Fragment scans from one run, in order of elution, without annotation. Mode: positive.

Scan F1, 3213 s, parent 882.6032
308.2089 -> I=100
822.9404 -> I=57
476.5422 -> I=44
865.0001 -> I=32
825.0251 -> I=30
600.5096 -> I=29
696.5178 -> I=27
808.4697 -> I=27
561.8329 -> I=23
559.7346 -> I=23
361.4030 -> I=18
827.0918 -> I=16
492.3571 -> I=16
601.9760 -> I=16

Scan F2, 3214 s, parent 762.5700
184.0731 -> I=100
185.0768 -> I=36
186.0775 -> I=33
187.0809 -> I=8
124.9997 -> I=3

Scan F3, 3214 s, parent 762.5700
577.7129 -> I=100
184.1581 -> I=46
186.1750 -> I=15
185.1929 -> I=14
621.9109 -> I=5
187.1066 -> I=4
578.6567 -> I=3

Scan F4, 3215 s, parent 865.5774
734.7809 -> I=100
733.7782 -> I=35
732.8789 -> I=14
605.8345 -> I=5
848.0050 -> I=5
583.5686 -> I=4
680.8149 -> I=4
806.9318 -> I=3
491.6851 -> I=3
748.8131 -> I=2
808.1353 -> I=2
735.7432 -> I=2
830.8130 -> I=2
720.8333 -> I=2

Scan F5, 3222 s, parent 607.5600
532.7565 -> I=100
551.6252 -> I=69
589.7902 -> I=40
533.7456 -> I=39
550.9510 -> I=30
531.8000 -> I=27
588.7914 -> I=17
150.1752 -> I=17

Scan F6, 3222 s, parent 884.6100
690.7323 -> I=100
866.8517 -> I=91
824.8311 -> I=49
852.9293 -> I=36
629.8632 -> I=34
605.8621 -> I=29
745.5703 -> I=23
630.6745 -> I=22
826.8865 -> I=21
602.6259 -> I=20
839.1808 -> I=19
742.8184 -> I=19
549.7887 -> I=19
772.0270 -> I=18

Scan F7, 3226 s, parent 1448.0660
758.9165 -> I=100
716.9148 -> I=63
715.8710 -> I=27
690.8225 -> I=22
732.9047 -> I=20
733.9222 -> I=19
772.9131 -> I=9
856.9510 -> I=8
742.8336 -> I=8
1046.9713 -> I=7
1249.2174 -> I=7
1230.8865 -> I=6
1371.8850 -> I=6
1373.0504 -> I=6

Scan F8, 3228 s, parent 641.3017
624.3447 -> I=100
340.0904 -> I=23
623.0303 -> I=9
368.4537 -> I=5
585.5563 -> I=4

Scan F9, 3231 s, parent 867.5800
835.8907 -> I=100
849.9249 -> I=29
736.8734 -> I=14
809.7599 -> I=11
307.3143 -> I=9
682.8323 -> I=7
807.9073 -> I=7
607.7745 -> I=6
850.8804 -> I=6
836.7205 -> I=6
702.8491 -> I=5
574.8966 -> I=5
735.9406 -> I=5
716.8387 -> I=4

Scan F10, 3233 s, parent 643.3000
626.4827 -> I=100
625.5912 -> I=41
342.1798 -> I=18
340.4217 -> I=7
341.3030 -> I=7
567.7901 -> I=2
586.6624 -> I=2

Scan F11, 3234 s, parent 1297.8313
758.7954 -> I=100
759.7773 -> I=27
760.6511 -> I=10
538.8747 -> I=8
1006.8480 -> I=6
682.8033 -> I=6
1008.8192 -> I=5
542.1952 -> I=5
804.7124 -> I=5
1206.8687 -> I=4
978.7919 -> I=4
540.7235 -> I=4
732.7361 -> I=3
1266.2524 -> I=3

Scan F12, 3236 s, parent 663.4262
522.5240 -> I=100
551.3326 -> I=29
495.2660 -> I=29
607.3911 -> I=17
307.2629 -> I=13
184.0736 -> I=9
308.2659 -> I=6
439.2021 -> I=4
551.2533 -> I=3
309.2785 -> I=3
227.2017 -> I=3
255.2320 -> I=3
550.3198 -> I=3

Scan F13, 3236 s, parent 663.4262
607.5898 -> I=100
522.6962 -> I=95
551.4542 -> I=15
606.6826 -> I=14
645.7786 -> I=5
644.8318 -> I=5
533.5919 -> I=4
608.5892 -> I=3
405.4897 -> I=3
255.2450 -> I=3
523.8189 -> I=3
605.5952 -> I=2
309.3495 -> I=2

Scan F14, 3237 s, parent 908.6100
584.8084 -> I=100
891.0411 -> I=38
722.8396 -> I=26
891.9106 -> I=14
714.7788 -> I=9
768.9229 -> I=8
850.8553 -> I=7
807.5061 -> I=7
566.8318 -> I=6
777.6327 -> I=6
721.8905 -> I=6
746.8732 -> I=6
835.0856 -> I=5
849.0494 -> I=5

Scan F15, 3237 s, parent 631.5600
614.7620 -> I=100
613.8464 -> I=84
293.3656 -> I=75
575.5813 -> I=63
557.8110 -> I=24
573.6757 -> I=19
206.2458 -> I=11
397.4628 -> I=10
344.2434 -> I=10
149.1879 -> I=9
519.5353 -> I=8
612.7446 -> I=7
237.2788 -> I=7
345.3567 -> I=7

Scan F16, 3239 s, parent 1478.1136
758.7752 -> I=100
720.7284 -> I=88
772.8038 -> I=14
734.7755 -> I=12
941.9548 -> I=6
759.4874 -> I=5
903.8425 -> I=5
1419.4725 -> I=4
746.7992 -> I=2
732.7029 -> I=2

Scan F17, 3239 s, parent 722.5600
184.1413 -> I=100
185.1497 -> I=21
597.6931 -> I=16
598.6759 -> I=9
186.1319 -> I=3

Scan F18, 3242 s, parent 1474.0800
758.8534 -> I=100
716.8216 -> I=52
759.7914 -> I=42
714.7733 -> I=34
715.7739 -> I=33
760.8640 -> I=14
772.8832 -> I=8
1415.4667 -> I=8
941.9366 -> I=8
730.9088 -> I=7
1414.2839 -> I=7
773.8496 -> I=7
729.8567 -> I=5
742.9024 -> I=5

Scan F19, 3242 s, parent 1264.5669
966.1670 -> I=100
611.5107 -> I=88
506.5903 -> I=84
758.9512 -> I=77
1229.3356 -> I=73
732.1865 -> I=70
1189.4813 -> I=64
986.5685 -> I=63
1154.1687 -> I=59
782.8988 -> I=54
401.4377 -> I=53
759.9417 -> I=50
1010.1331 -> I=50
927.7393 -> I=46

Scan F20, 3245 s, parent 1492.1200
759.8380 -> I=100
733.8049 -> I=94
758.8454 -> I=86
732.7983 -> I=83
734.8173 -> I=21
760.8202 -> I=21
773.8759 -> I=15
772.8173 -> I=13
747.8539 -> I=13
746.8038 -> I=13
1432.5510 -> I=7
942.9242 -> I=7
916.9130 -> I=5
1433.5316 -> I=4

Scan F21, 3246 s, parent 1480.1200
759.8127 -> I=100
721.7971 -> I=92
720.7812 -> I=83
758.7933 -> I=81
760.8174 -> I=22
722.8068 -> I=18
773.8398 -> I=16
734.8066 -> I=14
735.8226 -> I=13
772.8261 -> I=12
1420.4059 -> I=8
903.9558 -> I=6
904.9238 -> I=6
942.9434 -> I=6

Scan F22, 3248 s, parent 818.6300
184.1427 -> I=100
800.9595 -> I=15
633.8553 -> I=15
606.8953 -> I=9
184.8437 -> I=7
760.8982 -> I=6
759.7826 -> I=6
631.9042 -> I=5
759.0662 -> I=3
631.1346 -> I=2

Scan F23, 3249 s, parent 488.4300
471.5331 -> I=100
430.9441 -> I=4
443.4736 -> I=2
415.8961 -> I=2
472.4088 -> I=2

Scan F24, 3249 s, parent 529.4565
412.6681 -> I=100
511.5712 -> I=60
466.7685 -> I=14
472.5757 -> I=6
493.5852 -> I=5
512.4911 -> I=5
357.0978 -> I=5
497.7094 -> I=4
383.6527 -> I=4
314.3915 -> I=3
282.1553 -> I=3
455.6675 -> I=3
482.6687 -> I=3
359.1152 -> I=2

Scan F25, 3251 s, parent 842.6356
657.7668 -> I=100
656.8317 -> I=16
184.1069 -> I=13
655.8248 -> I=9
784.9568 -> I=7
825.0204 -> I=6
783.8132 -> I=5
658.6500 -> I=2
744.9033 -> I=2

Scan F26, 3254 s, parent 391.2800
149.1025 -> I=100
279.2682 -> I=94
113.1507 -> I=30
167.1042 -> I=20
261.1046 -> I=19
306.3336 -> I=5
163.1869 -> I=4
123.1478 -> I=4
191.2344 -> I=3
251.2894 -> I=3
121.0175 -> I=2

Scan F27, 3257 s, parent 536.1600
519.1542 -> I=100
503.2695 -> I=30
517.7055 -> I=21
281.1720 -> I=20
479.5475 -> I=4
480.5302 -> I=2
385.4151 -> I=2

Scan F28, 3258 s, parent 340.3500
282.2411 -> I=100
324.3107 -> I=76
151.1985 -> I=61
304.6885 -> I=55
265.7836 -> I=55
283.2707 -> I=55
244.2511 -> I=53
270.7434 -> I=52
254.0764 -> I=51
182.0861 -> I=50
299.3443 -> I=47
311.3324 -> I=46
305.9294 -> I=37
277.2289 -> I=36

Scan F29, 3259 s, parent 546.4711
528.7515 -> I=100
529.6198 -> I=75
471.5181 -> I=61
527.7131 -> I=31
490.5975 -> I=17
488.7608 -> I=13
476.5322 -> I=12
414.6519 -> I=8
501.7053 -> I=7
514.6255 -> I=7
486.6630 -> I=7
489.6603 -> I=6
462.7036 -> I=6
518.8157 -> I=5

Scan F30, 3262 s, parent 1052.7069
1034.9562 -> I=100
548.6926 -> I=32
873.0117 -> I=13
890.8019 -> I=11
566.6617 -> I=8
710.8627 -> I=4
728.6393 -> I=3
1035.8607 -> I=2

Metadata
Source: Homo sapiens
Acquired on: LTQ Orbitrap Velos
Material: primary human airway epithelial cells
Treatment: mock infection
Time: 48 h
Method: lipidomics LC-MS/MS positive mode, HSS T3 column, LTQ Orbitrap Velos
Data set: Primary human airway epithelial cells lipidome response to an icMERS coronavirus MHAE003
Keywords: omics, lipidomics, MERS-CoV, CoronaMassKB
